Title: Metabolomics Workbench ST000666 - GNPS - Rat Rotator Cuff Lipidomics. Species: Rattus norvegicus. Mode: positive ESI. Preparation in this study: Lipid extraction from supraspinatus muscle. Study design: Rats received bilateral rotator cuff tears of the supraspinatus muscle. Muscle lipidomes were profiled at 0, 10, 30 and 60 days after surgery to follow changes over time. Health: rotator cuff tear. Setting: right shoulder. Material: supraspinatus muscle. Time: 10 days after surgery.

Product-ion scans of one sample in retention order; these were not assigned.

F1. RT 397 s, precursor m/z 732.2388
**tall, > 50 %** 184.072 361.274 724.530
**medium, 10–50 %** 364.262 583.511
**short, ≤ 10 %** 185.075 203.178 266.284 269.225 279.268 484.287 706.527

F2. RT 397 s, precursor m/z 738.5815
**tall, > 50 %** 184.072 732.612 738.585
**medium, 10–50 %** 185.076 724.531 731.611
**short, ≤ 10 %** 186.076 361.273 364.263 583.510

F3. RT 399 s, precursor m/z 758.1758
**tall, > 50 %** 744.593
**medium, 10–50 %** 184.073
**short, ≤ 10 %** 589.523 726.537 730.558

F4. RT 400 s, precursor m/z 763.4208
**tall, > 50 %** 184.074
**medium, 10–50 %** 185.077 186.078 758.570
**short, ≤ 10 %** 744.593 761.186

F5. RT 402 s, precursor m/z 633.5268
**tall, > 50 %** 583.509
**medium, 10–50 %** 279.269 633.520
**short, ≤ 10 %** 361.274 502.294

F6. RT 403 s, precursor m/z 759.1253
**tall, > 50 %** 184.074 613.522 754.545
**short, ≤ 10 %** 327.291

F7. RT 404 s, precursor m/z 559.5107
**tall, > 50 %** 484.284 559.513
**medium, 10–50 %** 279.270

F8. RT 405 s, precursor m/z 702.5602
**tall, > 50 %** 338.279 551.505 561.524
**medium, 10–50 %** 337.275 339.282 364.262 365.266 366.269 484.285 559.508 692.526
**short, ≤ 10 %** 313.274 314.278 577.522

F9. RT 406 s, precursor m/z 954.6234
**tall, > 50 %** 760.589
**medium, 10–50 %** 184.074 787.610 954.621
**short, ≤ 10 %** 185.076

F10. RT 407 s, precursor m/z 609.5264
**tall, > 50 %** 609.526
**medium, 10–50 %** 264.269 520.511
**short, ≤ 10 %** 252.268 279.269 282.278 305.284 309.241 311.262 502.503 571.474 589.487 606.515 607.599

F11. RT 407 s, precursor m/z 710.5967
**tall, > 50 %** 609.525 710.593
**medium, 10–50 %** 264.268 520.511
**short, ≤ 10 %** 279.267 305.286 530.534 606.508

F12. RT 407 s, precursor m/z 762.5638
**tall, > 50 %** 184.074 385.276
**medium, 10–50 %** 185.077 378.279 621.527 745.625
**short, ≤ 10 %** 186.078 280.301 293.285 508.281 724.529 744.537 760.178

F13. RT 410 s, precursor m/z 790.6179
**tall, > 50 %** 790.614
**medium, 10–50 %** 184.073 185.076 186.078
**short, ≤ 10 %** 187.080 605.549 627.547 649.523 768.567 788.609

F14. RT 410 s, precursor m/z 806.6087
**tall, > 50 %** 806.603
**medium, 10–50 %** 184.073 789.611 790.614 798.600
**short, ≤ 10 %** 605.552 651.534 788.613

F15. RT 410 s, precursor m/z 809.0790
**tall, > 50 %** 806.602
**medium, 10–50 %** 184.073 789.611 790.613 798.600
**short, ≤ 10 %** 625.523 651.536 749.508

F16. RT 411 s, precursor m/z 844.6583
**tall, > 50 %** 786.604
**medium, 10–50 %** 184.073 820.623 844.656
**short, ≤ 10 %** 806.604 808.589

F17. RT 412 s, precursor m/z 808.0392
**tall, > 50 %** 738.547
**medium, 10–50 %** 184.074 361.276 378.278 597.527 651.536

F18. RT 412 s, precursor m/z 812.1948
**tall, > 50 %** 184.075
**medium, 10–50 %** 185.077 810.606

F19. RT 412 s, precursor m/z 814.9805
**tall, > 50 %** 184.074
**medium, 10–50 %** 185.077 186.079 812.614
**short, ≤ 10 %** 673.521 811.604

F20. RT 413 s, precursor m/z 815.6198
**tall, > 50 %** 813.612 815.624
**medium, 10–50 %** 184.074 185.077
**short, ≤ 10 %** 186.079 187.082 673.522 674.524 771.495 772.499 812.608

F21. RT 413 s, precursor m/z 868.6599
**tall, > 50 %** 810.605
**medium, 10–50 %** 184.074 832.588 868.657
**short, ≤ 10 %** 649.519 773.512 815.625

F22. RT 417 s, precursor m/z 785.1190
**tall, > 50 %** 774.603
**medium, 10–50 %** 184.074 783.588

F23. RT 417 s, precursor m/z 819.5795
**tall, > 50 %** 184.074 678.558 774.603
**medium, 10–50 %** 185.077 761.594 784.585
**short, ≤ 10 %** 634.589 677.552 783.586 785.592 817.017

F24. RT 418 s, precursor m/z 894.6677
**tall, > 50 %** 836.620 838.627
**medium, 10–50 %** 184.074
**short, ≤ 10 %** 894.672

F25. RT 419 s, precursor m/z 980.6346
**tall, > 50 %** 786.604
**medium, 10–50 %** 184.074 836.622 838.626 980.634
**short, ≤ 10 %** 894.677

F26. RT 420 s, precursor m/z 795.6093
**tall, > 50 %** 654.554
**medium, 10–50 %** 653.552
**short, ≤ 10 %** 184.073 790.556

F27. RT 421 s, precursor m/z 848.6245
**tall, > 50 %** 848.619
**medium, 10–50 %** 184.073 627.535 654.555 826.620
**short, ≤ 10 %** 341.306 653.551 768.557 790.612 795.587

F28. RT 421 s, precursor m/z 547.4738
**tall, > 50 %** 547.472
**medium, 10–50 %** 262.253 263.257 305.152 529.521
**short, ≤ 10 %** 71.086 193.015 264.271 264.279 265.287

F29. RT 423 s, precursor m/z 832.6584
**tall, > 50 %** 184.074 774.602 812.618
**medium, 10–50 %** 649.520 773.509

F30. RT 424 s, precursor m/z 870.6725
**tall, > 50 %** 812.617
**medium, 10–50 %** 184.073 774.602 832.584 870.668

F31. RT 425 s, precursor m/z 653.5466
**tall, > 50 %** 610.591
**medium, 10–50 %** 264.270 534.527 575.496 653.549
**short, ≤ 10 %** 252.271 282.283 338.279 516.509

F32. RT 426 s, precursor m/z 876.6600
**tall, > 50 %** 824.620
**medium, 10–50 %** 184.074 818.609
**short, ≤ 10 %** 876.666

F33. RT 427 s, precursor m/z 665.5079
**tall, > 50 %** 611.592
**medium, 10–50 %** 311.257 337.274 573.487 591.498 608.523 611.542
**short, ≤ 10 %** 279.270 339.285 512.314 535.531 576.499 647.505

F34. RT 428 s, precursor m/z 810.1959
**tall, > 50 %** 389.307 752.561
**medium, 10–50 %** 184.073 364.263 611.541
**short, ≤ 10 %** 266.286 361.275 512.313 616.181 734.550

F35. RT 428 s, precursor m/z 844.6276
**tall, > 50 %** 786.604 810.602 844.628
**medium, 10–50 %** 184.073
**short, ≤ 10 %** 389.309 752.561

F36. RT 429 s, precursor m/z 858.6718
**tall, > 50 %** 786.606 800.619 844.625
**medium, 10–50 %** 184.073 810.600 858.669
**short, ≤ 10 %** 798.532

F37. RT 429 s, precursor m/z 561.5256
**tall, > 50 %** 385.273 508.282 561.525
**medium, 10–50 %** 526.294
**short, ≤ 10 %** 279.265 305.284

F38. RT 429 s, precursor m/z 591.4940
**tall, > 50 %** 508.278 561.524
**medium, 10–50 %** 385.274 526.297 573.492 591.501
**short, ≤ 10 %** 279.271 305.289 313.276 385.307 543.503

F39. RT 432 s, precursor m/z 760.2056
**tall, > 50 %** 184.073 339.291 728.563
**medium, 10–50 %** 390.278 587.542
**short, ≤ 10 %** 292.300

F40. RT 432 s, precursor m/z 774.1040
**tall, > 50 %** 184.073 760.587
**medium, 10–50 %** 728.560 759.637
**short, ≤ 10 %** 185.076 339.290 390.277 587.550

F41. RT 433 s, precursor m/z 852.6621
**tall, > 50 %** 794.608
**medium, 10–50 %** 184.073 653.552 852.651

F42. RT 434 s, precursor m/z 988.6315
**tall, > 50 %** 794.608
**medium, 10–50 %** 852.645 988.640
**short, ≤ 10 %** 184.073 628.604 653.554 776.561 970.591

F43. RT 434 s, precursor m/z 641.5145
**tall, > 50 %** 570.545 641.523
**medium, 10–50 %** 268.264 286.274 355.322 552.544
**short, ≤ 10 %** 145.102 201.168 203.181 250.251 285.220 287.236 313.274 337.274

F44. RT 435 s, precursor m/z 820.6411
**tall, > 50 %** 762.605
**medium, 10–50 %** 184.074
**short, ≤ 10 %** 800.616 802.626

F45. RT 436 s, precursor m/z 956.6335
**tall, > 50 %** 762.605
**medium, 10–50 %** 184.073 790.511 820.628 850.636 956.635

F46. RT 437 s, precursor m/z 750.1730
**tall, > 50 %** 579.537 732.594
**medium, 10–50 %** 184.074 720.557
**short, ≤ 10 %** 591.563

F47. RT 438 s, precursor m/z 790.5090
**tall, > 50 %** 184.074
**medium, 10–50 %** 185.077 186.078 361.276 385.275 392.295 406.310 788.123
**short, ≤ 10 %** 294.317 611.541 649.556 752.564

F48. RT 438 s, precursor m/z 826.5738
**tall, > 50 %** 184.074 811.671
**medium, 10–50 %** 197.081 808.598
**short, ≤ 10 %** 198.084 628.539 752.537 793.668 811.586

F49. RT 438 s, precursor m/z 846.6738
**tall, > 50 %** 788.619
**medium, 10–50 %** 184.074 846.672
**short, ≤ 10 %** 826.612

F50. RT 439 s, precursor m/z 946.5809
**tall, > 50 %** 788.620
**medium, 10–50 %** 184.074 846.673
**short, ≤ 10 %** 752.560

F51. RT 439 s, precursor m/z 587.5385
**tall, > 50 %** 587.541
**medium, 10–50 %** 307.300 484.283
**short, ≤ 10 %** 135.116 149.132 247.242 261.220 263.250 289.292 441.252 569.530 585.695

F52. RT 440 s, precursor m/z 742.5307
**tall, > 50 %** 734.587
**medium, 10–50 %** 184.074
**short, ≤ 10 %** 601.520

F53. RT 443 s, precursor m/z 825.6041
**tall, > 50 %** 785.654 817.646 825.611
**medium, 10–50 %** 184.074 197.081 758.579 785.580
**short, ≤ 10 %** 185.077 759.578 767.577 807.591 816.636 817.547

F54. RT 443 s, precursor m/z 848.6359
**tall, > 50 %** 790.626 825.609
**medium, 10–50 %** 184.073 784.584 785.590 785.651 789.623 790.576 807.594 817.642 842.625
**short, ≤ 10 %** 197.081 767.578 783.534

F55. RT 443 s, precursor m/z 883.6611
**tall, > 50 %** 790.623 848.649 883.658
**medium, 10–50 %** 184.074 825.608 842.619
**short, ≤ 10 %** 59.063 385.272 784.584 785.654 789.619 817.662

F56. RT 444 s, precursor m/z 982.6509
**tall, > 50 %** 788.618
**medium, 10–50 %** 184.074 848.620 883.659 982.647
**short, ≤ 10 %** 790.624 825.612

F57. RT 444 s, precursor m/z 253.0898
**tall, > 50 %** 195.037
**medium, 10–50 %** 59.063 116.968
**short, ≤ 10 %** 237.083 253.090

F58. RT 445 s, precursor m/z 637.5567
**tall, > 50 %** 588.533 605.551
**medium, 10–50 %** 587.505 637.558
**short, ≤ 10 %** 325.276 337.272 604.612 622.497 622.550

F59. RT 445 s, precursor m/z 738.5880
**tall, > 50 %** 588.534 605.551 655.566 738.588
**medium, 10–50 %** 325.276 587.498 605.511 622.538 637.550
**short, ≤ 10 %** 126.021 307.306 337.277 637.503 695.489

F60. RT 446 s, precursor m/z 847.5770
**tall, > 50 %** 789.622 814.636
**medium, 10–50 %** 184.074
**short, ≤ 10 %** 662.617 788.615

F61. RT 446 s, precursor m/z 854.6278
**tall, > 50 %** 789.624 814.633
**medium, 10–50 %** 184.073 796.609 847.596 847.661
**short, ≤ 10 %** 655.569 662.612 788.622

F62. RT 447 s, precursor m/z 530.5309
**tall, > 50 %** 217.018 264.268 530.535

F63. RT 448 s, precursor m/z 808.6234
**tall, > 50 %** 776.618 790.657
**medium, 10–50 %** 184.074 385.275 628.606 667.566
**short, ≤ 10 %** 262.253 264.269 392.296 610.591 631.566 646.615 749.509 772.597

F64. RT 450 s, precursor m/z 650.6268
**tall, > 50 %** 638.609
**medium, 10–50 %** 283.265 311.297 522.599 650.621
**short, ≤ 10 %** 59.063

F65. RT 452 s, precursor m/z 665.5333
**tall, > 50 %** 495.267
**medium, 10–50 %** 383.142 439.206 496.271 497.273 551.330 552.332 553.336 607.393 608.396 609.399 663.456
**short, ≤ 10 %** 327.079 440.205

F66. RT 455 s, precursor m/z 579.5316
**tall, > 50 %** 313.274 339.289 579.536
**short, ≤ 10 %** 339.251

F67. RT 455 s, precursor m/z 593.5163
**tall, > 50 %** 313.275 339.290 575.501 579.536 593.511
**medium, 10–50 %** 337.274 575.558
**short, ≤ 10 %** 239.237 245.226 262.250 263.239 263.258 311.259

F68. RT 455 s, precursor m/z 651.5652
**tall, > 50 %** 615.497
**medium, 10–50 %** 313.275 634.541
**short, ≤ 10 %** 59.063 287.237 361.275 599.506 617.515

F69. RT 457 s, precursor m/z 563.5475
**tall, > 50 %** 429.375 563.548
**medium, 10–50 %** 264.268 307.302 489.430
**short, ≤ 10 %** 165.090 252.269 265.275 278.283 282.279 283.283 414.355 447.388 544.548

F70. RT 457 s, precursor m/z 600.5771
**tall, > 50 %** 563.546
**medium, 10–50 %** 264.270 307.301 429.375 562.555 600.570
**short, ≤ 10 %** 262.254 265.271 278.285 282.285 447.387 489.435 544.558 563.502

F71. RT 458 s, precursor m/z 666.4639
**tall, > 50 %** 641.513 643.524
**short, ≤ 10 %** 339.290 497.276 498.276 553.333 554.339 609.401 610.402 625.523

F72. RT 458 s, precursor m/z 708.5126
**tall, > 50 %** 339.292 669.545 686.445 686.577 708.516
**medium, 10–50 %** 313.255 387.292 551.333 607.394 651.532 663.457 685.444
**short, ≤ 10 %** 337.276 495.269

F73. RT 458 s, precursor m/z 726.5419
**tall, > 50 %** 726.548
**medium, 10–50 %** 339.290 495.272 551.328 607.391 651.534 663.455 669.547 683.503 685.439 686.440 686.574 708.513
**short, ≤ 10 %** 387.290

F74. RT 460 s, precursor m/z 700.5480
**tall, > 50 %** 601.521 619.532
**medium, 10–50 %** 700.552
**short, ≤ 10 %** 337.278 339.292 379.284 527.482 545.494

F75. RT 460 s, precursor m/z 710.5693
**tall, > 50 %** 601.521 619.532
**medium, 10–50 %** 700.555
**short, ≤ 10 %** 337.274 379.285 527.487 545.495 583.507 623.509 700.598

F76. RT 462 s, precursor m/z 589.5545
**tall, > 50 %** 264.269 562.557 589.555
**medium, 10–50 %** 307.301 339.291 580.548
**short, ≤ 10 %** 135.116 252.271 278.284 282.282 298.311 544.551

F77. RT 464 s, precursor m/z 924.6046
**tall, > 50 %** 184.074 813.686
**medium, 10–50 %** 866.668 924.609
**short, ≤ 10 %** 195.037 730.574 795.676

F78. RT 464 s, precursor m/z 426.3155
**tall, > 50 %** 217.019
**medium, 10–50 %** 162.947 180.958 264.268
**short, ≤ 10 %** 86.100 184.074 217.110 222.018 240.032 258.043 404.319 426.313

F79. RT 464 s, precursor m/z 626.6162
**tall, > 50 %** 217.018 264.269
**medium, 10–50 %** 162.950 180.960 198.968 240.029 262.252 327.284 338.280 426.321 528.320 591.513 591.542 612.602

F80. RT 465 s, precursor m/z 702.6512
**tall, > 50 %** 676.554
**medium, 10–50 %** 379.286 381.306 599.513 616.180 626.598 659.523 702.645
**short, ≤ 10 %** 59.063 262.253 377.272 571.471 591.530 676.622

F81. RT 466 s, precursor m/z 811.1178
**tall, > 50 %** 626.585 750.579 751.581
**medium, 10–50 %** 184.073 617.178 627.588 809.579
**short, ≤ 10 %** 616.180 669.581

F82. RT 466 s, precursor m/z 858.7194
**tall, > 50 %** 184.074 814.691
**medium, 10–50 %** 185.077
**short, ≤ 10 %** 796.678 858.711

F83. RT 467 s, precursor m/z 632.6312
**tall, > 50 %** 589.522
**medium, 10–50 %** 325.275 327.289 337.274 339.291 624.558 632.637
**short, ≤ 10 %** 264.270 338.226 365.308 607.538 614.622

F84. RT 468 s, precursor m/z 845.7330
**tall, > 50 %** 835.669
**medium, 10–50 %** 652.601 776.596 787.670
**short, ≤ 10 %** 184.074 787.604

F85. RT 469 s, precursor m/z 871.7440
**tall, > 50 %** 813.688 866.665
**medium, 10–50 %** 184.074
**short, ≤ 10 %** 59.064 808.592

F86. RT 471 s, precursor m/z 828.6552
**tall, > 50 %** 696.649 828.648
**medium, 10–50 %** 311.295 793.613
**short, ≤ 10 %** 184.074 197.081 630.614 645.488 648.623 666.640 768.521 769.487 785.547 810.673

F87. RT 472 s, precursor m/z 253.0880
**tall, > 50 %** 195.037
**medium, 10–50 %** 59.064 116.969
**short, ≤ 10 %** 134.979 253.089

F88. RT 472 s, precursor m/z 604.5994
**tall, > 50 %** 195.037 264.269 385.274 604.603
**short, ≤ 10 %** 252.269 253.089 282.282 586.599 602.719

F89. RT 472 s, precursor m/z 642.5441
**tall, > 50 %** 385.275 604.603 640.627
**medium, 10–50 %** 264.270 622.615 642.542
**short, ≤ 10 %** 240.269 266.286 284.296 586.589 625.510 625.533

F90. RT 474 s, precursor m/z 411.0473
**tall, > 50 %** 217.019
**medium, 10–50 %** 195.037 237.084 411.050

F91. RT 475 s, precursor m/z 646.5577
**tall, > 50 %** 577.523
**medium, 10–50 %** 264.270 265.273 313.275 339.292 577.575 595.531 646.550
**short, ≤ 10 %** 559.565 591.499
